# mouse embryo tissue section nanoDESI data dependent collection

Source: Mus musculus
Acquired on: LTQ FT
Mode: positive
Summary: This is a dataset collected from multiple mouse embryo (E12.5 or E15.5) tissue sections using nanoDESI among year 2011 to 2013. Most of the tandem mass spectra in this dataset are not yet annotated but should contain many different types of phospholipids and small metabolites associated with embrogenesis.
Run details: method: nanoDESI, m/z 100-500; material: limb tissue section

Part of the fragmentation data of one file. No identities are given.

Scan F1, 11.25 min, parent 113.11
- 95.0119 (10000)
- 85.0190 (1951)
- 84.0571 (1158)

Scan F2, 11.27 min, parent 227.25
- 209.9629 (10000)
- 168.9320 (7402)
- 169.9457 (4570)
- 195.0112 (3572)
- 209.0340 (2651)
- 96.0414 (2101)
- 150.9498 (1970)
- 208.0007 (1694)
- 139.0500 (1443)
- 124.9556 (1290)
- 165.9791 (1278)
- 155.0117 (895)
- 161.9693 (825)
- 182.1439 (762)
- 194.0816 (751)
- 167.0471 (739)
- 149.9416 (673)
- 153.0165 (638)
- 181.0823 (549)
- 211.0405 (542)
- 163.0683 (464)
- 191.1774 (449)

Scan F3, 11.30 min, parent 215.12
- 69.0012 (10000)
- 196.0184 (5205)
- 96.8842 (4583)
- 183.1028 (4111)
- 98.9157 (3071)
- 197.0546 (2852)
- 136.0575 (2642)
- 176.1036 (2225)
- 181.9809 (2126)
- 110.9983 (1586)
- 154.0591 (1209)
- 156.0560 (1166)
- 171.0345 (1086)
- 155.1395 (964)
- 125.1036 (963)
- 157.0380 (708)
- 133.0296 (701)
- 200.1232 (674)
- 168.9859 (658)
- 198.1848 (641)
- 168.0142 (633)
- 142.9917 (614)

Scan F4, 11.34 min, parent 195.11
- 176.9282 (10000)
- 112.8446 (5981)
- 134.9693 (5674)
- 176.0057 (4602)
- 163.0647 (4343)
- 135.8981 (3584)
- 178.0598 (2285)
- 133.9835 (2157)
- 137.0273 (2018)
- 152.0265 (1505)
- 123.0250 (1368)
- 149.0565 (1064)
- 121.0409 (961)
- 151.0399 (956)
- 150.0986 (944)
- 79.0538 (901)
- 174.0785 (727)
- 165.1539 (617)
- 133.1052 (451)
- 138.9866 (438)
- 179.0378 (418)
- 83.0634 (344)

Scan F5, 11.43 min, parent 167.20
- 134.9945 (10000)
- 100.0497 (2209)
- 122.0543 (1946)
- 120.0092 (1387)
- 80.9640 (1342)
- 136.0221 (1014)
- 139.1040 (850)
- 94.1219 (434)
- 149.0928 (397)
- 123.0832 (390)
- 109.1349 (336)
- 121.1225 (333)

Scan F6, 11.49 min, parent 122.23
- 104.0711 (10000)
- 105.0265 (1208)
- 63.0048 (1073)
- 80.9538 (402)

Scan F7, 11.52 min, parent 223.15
- 162.8945 (10000)
- 191.0472 (2644)
- 163.9745 (2379)
- 164.8989 (1311)
- 205.9223 (1160)
- 96.8870 (861)
- 153.1207 (823)
- 205.0677 (705)
- 204.0707 (365)
